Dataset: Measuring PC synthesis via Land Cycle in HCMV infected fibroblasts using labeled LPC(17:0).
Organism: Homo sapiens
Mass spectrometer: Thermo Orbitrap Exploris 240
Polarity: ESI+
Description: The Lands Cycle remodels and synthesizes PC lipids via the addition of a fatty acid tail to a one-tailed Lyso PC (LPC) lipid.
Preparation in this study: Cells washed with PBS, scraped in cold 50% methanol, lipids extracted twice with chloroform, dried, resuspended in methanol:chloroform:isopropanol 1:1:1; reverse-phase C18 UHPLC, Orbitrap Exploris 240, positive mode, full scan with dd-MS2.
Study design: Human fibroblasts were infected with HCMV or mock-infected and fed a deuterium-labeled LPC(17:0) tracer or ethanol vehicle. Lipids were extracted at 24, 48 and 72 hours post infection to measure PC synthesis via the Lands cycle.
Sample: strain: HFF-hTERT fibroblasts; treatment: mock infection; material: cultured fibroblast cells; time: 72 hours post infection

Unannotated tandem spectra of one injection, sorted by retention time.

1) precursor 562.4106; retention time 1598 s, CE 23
166.2116:81 204.9303:90 228.9868:84 250.2153:87 259.8656:92 341.2613:84 350.1909:86 389.4335:92 419.4551:80 490.0301:100 494.2968:88

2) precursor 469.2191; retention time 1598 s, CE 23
136.0540:10 200.2215:12 202.0888:16 441.2010:10 469.2195:100

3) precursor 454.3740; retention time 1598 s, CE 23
80.1023:64 133.0862:100 136.9939:61 146.1408:72 261.8071:59 380.1757:68 407.4846:59 408.1029:59 429.4132:66 437.3498:67

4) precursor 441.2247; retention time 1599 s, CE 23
139.8352:2 162.7995:2 181.9981:2 197.8659:2 324.9956:1 423.9103:2 441.2244:100

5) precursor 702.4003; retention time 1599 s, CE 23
89.0597:88 133.0857:79 150.9817:48 237.9163:50 274.2033:59 402.7508:52 503.3068:100 601.9717:51

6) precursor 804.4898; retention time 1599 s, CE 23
89.0596:45 102.0922:25 105.0700:46 133.0861:100 157.0349:26 177.1122:52 202.0657:41 254.1314:27 373.2158:54 404.1373:29 542.2576:27 677.1002:28 780.4138:32

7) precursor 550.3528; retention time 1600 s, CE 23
73.0050:85 96.1023:86 171.9904:82 245.8857:88 320.0132:88 355.2941:85 492.5682:100 494.9953:85

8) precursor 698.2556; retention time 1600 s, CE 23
176.9259:38 221.0842:68 239.0954:64 295.1023:100 369.1223:69 399.0128:40 442.4781:37 461.3268:35 462.2503:39 505.2408:39 640.1003:44

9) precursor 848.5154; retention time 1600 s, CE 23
89.0601:43 105.0699:61 114.0021:43 133.0861:100 164.1117:44 177.1122:41 373.2163:62 383.1446:43 507.6839:45 529.9703:38 630.2067:45 729.3722:44

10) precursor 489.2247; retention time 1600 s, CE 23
156.9938:2 187.0221:3 221.7470:2 221.7612:3 489.2251:100

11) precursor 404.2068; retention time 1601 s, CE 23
53.8627:82 62.8545:89 74.1206:82 80.2228:100 82.7391:93 89.0281:72 103.6002:87 112.7821:88 266.5607:92 311.7599:84

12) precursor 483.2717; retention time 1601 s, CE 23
68.0210:26 88.9778:35 97.8851:25 133.0860:96 139.0407:31 165.8128:30 261.2254:25 307.2835:25 327.2010:35 338.9054:27 399.0600:24 467.3579:100

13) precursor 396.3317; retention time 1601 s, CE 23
56.7283:80 70.3183:70 72.8174:70 80.7365:69 84.9850:72 86.1556:100 89.4101:81 158.3067:73 280.4731:80

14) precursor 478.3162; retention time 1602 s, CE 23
74.0541:82 87.1041:80 94.9797:84 119.1606:79 197.1290:88 218.8463:89 274.0500:100 301.3499:73 465.4684:89

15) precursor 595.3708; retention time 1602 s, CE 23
85.1185:28 105.0698:100 138.0761:27 310.0973:26 430.6878:29 459.6585:28 570.8198:26

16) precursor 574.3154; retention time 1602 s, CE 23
78.0494:49 89.0600:44 105.0696:100 168.2135:42 299.1646:74 338.1236:43 363.9645:43 476.2205:47

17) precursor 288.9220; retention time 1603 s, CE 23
90.9767:65 96.1027:24 168.0986:26 179.9944:24 202.0656:40 220.9347:100 284.2387:24

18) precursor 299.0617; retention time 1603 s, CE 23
198.9662:24 225.1279:85 281.0512:45 299.0621:100

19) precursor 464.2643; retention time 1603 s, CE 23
82.0839:99 89.0474:100 130.8602:96 255.7473:91

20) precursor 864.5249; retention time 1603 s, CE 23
113.8554:34 119.9401:32 130.9231:34 133.0862:100 212.1066:40 687.9617:39

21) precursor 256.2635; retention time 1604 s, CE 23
256.2632:100

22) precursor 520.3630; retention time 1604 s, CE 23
110.1457:76 146.9180:100 166.2050:90 248.0154:82 275.0475:86 335.0973:84

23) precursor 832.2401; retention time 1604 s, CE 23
95.9052:6 105.9121:7 130.0634:6 202.0657:10 221.0849:14 239.0949:15 272.1635:6 281.0518:14 294.0361:6 299.0628:27 339.2273:5 355.0700:100 359.0287:12 388.3772:6 415.0367:16 429.0882:15 532.9050:5 687.2534:7 760.4413:7

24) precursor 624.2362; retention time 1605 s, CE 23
124.8818:83 134.0568:72 203.0711:82 248.9793:90 253.7352:90 314.1032:100

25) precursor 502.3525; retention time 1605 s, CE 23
56.9998:30 77.0576:35 98.0391:37 119.0851:37 121.1105:35 149.0449:36 254.8321:41 281.0539:38 299.0623:100 351.2613:38 415.0378:46

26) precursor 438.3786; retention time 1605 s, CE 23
89.0594:100 154.1396:100 189.0856:84

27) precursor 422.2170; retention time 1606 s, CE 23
100.9920:78 232.2018:100 243.8768:91 246.2262:89 278.1049:81

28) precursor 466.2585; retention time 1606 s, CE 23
52.9234:76 55.9853:80 58.0690:88 63.9644:93 222.0843:78 233.0348:90 257.7878:87 421.4882:100

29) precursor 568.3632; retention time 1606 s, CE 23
89.8906:100 174.2178:83 178.0500:93 222.1820:84 249.0456:74 382.4286:89 557.4665:95

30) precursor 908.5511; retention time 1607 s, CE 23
105.0702:74 133.0862:100 177.1118:52 202.0658:64 329.1899:74 367.7263:45
